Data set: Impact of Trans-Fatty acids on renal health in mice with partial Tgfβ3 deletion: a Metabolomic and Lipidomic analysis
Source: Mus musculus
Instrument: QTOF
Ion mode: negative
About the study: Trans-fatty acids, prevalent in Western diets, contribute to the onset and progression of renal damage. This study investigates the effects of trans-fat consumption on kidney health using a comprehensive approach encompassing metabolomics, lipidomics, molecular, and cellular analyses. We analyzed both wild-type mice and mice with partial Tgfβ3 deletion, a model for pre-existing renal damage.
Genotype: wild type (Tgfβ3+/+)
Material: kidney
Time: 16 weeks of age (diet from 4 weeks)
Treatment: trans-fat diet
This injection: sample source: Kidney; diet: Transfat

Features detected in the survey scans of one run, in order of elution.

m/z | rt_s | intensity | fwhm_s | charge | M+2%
800.117 | 1796 | 1.2e3 | 66 | - | -
294.882 | 1796 | 1.1e3 | 37 | - | -
329.958 | 1797 | 1.3e3 | 245 | - | -
257.919 | 1797 | 1.1e3 | 13 | - | -
828.094 | 1797 | 1.0e3 | 76 | - | -
229.917 | 1797 | 9.8e2 | 17 | - | -
466.826 | 1798 | 1.5e3 | 104 | - | -
326.876 | 1798 | 1.3e3 | 22 | - | -
118.897 | 1798 | 1.1e3 | 48 | - | -
233.940 | 1798 | 9.9e2 | 7 | - | -
386.982 | 1798 | 9.8e2 | 32 | - | -
178.977 | 1800 | 1.2e3 | 12 | - | -
622.771 | 1800 | 1.1e3 | 10 | - | -
498.786 | 1800 | 9.9e2 | 35 | - | -
458.862 | 1801 | 1.2e3 | 150 | - | -
352.924 | 1801 | 1.0e3 | 36 | - | -
618.781 | 1801 | 9.8e2 | 11 | - | -
116.986 | 1802 | 1.7e3 | 106 | - | -
596.009 | 1802 | 1.5e3 | 299 | - | -
337.868 | 1802 | 1.4e3 | 183 | - | -
305.913 | 1802 | 1.3e3 | 80 | - | -
731.051 | 1802 | 1.2e3 | 106 | - | -
174.907 | 1803 | 1.0e3 | 15 | - | -
1049.934 | 1804 | 1.1e3 | 162 | - | -
521.991 | 1805 | 1.8e3 | 280 | - | -
56.964 | 1805 | 1.2e3 | 34 | - | -
96.939 | 1805 | 1.1e3 | 10 | - | -
94.981 | 1805 | 1.1e3 | 18 | - | -
303.861 | 1805 | 1.1e3 | 55 | - | -
116.928 | 1805 | 1.0e3 | 21 | - | -
378.081 | 1805 | 9.9e2 | 14 | - | -
616.776 | 1806 | 1.0e3 | 20 | - | -
448.975 | 1808 | 1.2e3 | 178 | - | -
688.758 | 1808 | 1.2e3 | 134 | - | -
61.989 | 1808 | 1.2e3 | 6 | - | -
471.837 | 1808 | 1.1e3 | 25 | - | -
750.959 | 1809 | 1.0e3 | 57 | - | -
838.942 | 1809 | 9.8e2 | 30 | - | -
404.854 | 1810 | 1.3e3 | 8 | - | -
89.919 | 1810 | 1.1e3 | 7 | - | -
